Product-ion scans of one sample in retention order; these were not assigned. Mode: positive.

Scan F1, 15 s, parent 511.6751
Peak m/z: 365.1064,366.1086
rel. int.: 100,18

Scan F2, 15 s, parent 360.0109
Peak m/z: 85.0286,97.0285,98.9741,152.0229,153.0333,161.0259,170.9980,177.0076,182.0320,189.0037,191.0401,200.0460,201.0043,219.0199,261.0316,279.0400,281.0731,321.0527
rel. int.: 24,22,14,12,15,21,14,15,27,19,100,29,21,25,29,66,14,16

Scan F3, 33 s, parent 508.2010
Peak m/z: 120.0817,121.0803,131.0506,149.0563,163.0638,166.0862,167.0945,203.0567,365.1079
rel. int.: 64,5,7,9,7,100,8,7,12

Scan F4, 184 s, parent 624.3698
Peak m/z: 540.0061,622.0288
rel. int.: 10,100

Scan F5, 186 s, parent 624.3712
Peak m/z: 477.9893,540.0060,622.0289
rel. int.: 4,11,100

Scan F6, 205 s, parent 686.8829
Peak m/z: 119.0817,183.1500,195.0770,202.1196,205.1193,211.1451,230.1142,252.1100,282.1821,365.2071,365.7083,413.7339,448.2311,456.2773,470.2759,572.3298,572.8315,615.3619
rel. int.: 59,40,29,17,15,32,100,18,28,44,17,24,22,18,15,51,33,14

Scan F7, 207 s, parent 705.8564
Peak m/z: 119.0812,195.0750,199.1420,211.1455,230.1096,520.2057,589.7982,590.3071,591.3000,591.8101,634.3198,656.3235,656.8184,657.3295,659.3255,659.8358,683.8495,705.8580
rel. int.: 12,7,7,12,6,7,9,6,10,17,7,21,10,7,18,14,8,100

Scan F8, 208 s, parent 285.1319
Peak m/z: 115.0528,201.0565,285.1319
rel. int.: 5,18,100

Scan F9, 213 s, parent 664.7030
Peak m/z: 70.0674,129.1042,169.1338,185.1670,197.1306,198.1266,213.1608,226.1185,226.1588,227.1072,228.1079,340.1870,452.2154,528.2776,528.6052,622.0289,659.3717,660.3802
rel. int.: 12,23,55,38,14,30,17,68,16,21,13,30,14,15,11,100,37,15

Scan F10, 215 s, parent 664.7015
Peak m/z: 70.0663,129.1050,169.1346,185.1646,198.1338,213.1583,226.1181,226.1584,227.1033,340.1874,528.2781,528.6132,594.3182,601.2756,622.0286,623.0369,659.3806
rel. int.: 7,7,18,10,9,6,16,7,6,6,9,12,6,7,100,13,5

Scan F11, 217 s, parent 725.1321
Peak m/z: 70.0657,169.1287,183.1548,199.1096,199.1392,211.1451,226.1180,229.1562,230.1591,240.0991,288.1559
rel. int.: 6,6,11,4,5,6,6,100,14,4,4

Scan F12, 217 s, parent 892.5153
Peak m/z: 120.0799,198.1251,199.1221,211.1492,226.1180,227.1041,286.1768,358.2005,359.2036,535.3227,583.3098,584.3113,585.3148,892.5109
rel. int.: 6,5,6,16,20,15,6,50,10,16,51,15,6,100

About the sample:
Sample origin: Homo sapiens
Acquired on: maXis
Study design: Human breast milk from mothers of late preterm infants was profiled by untargeted metabolomics.
Preparation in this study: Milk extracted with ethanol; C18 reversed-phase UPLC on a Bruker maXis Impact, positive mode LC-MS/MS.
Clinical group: healthy
Extract: ethanol
Material: breast milk
Method: C18 RP-UPLC, positive mode, Bruker maXis Impact
Keywords: SEED, untargeted metabolomics, human breast milk
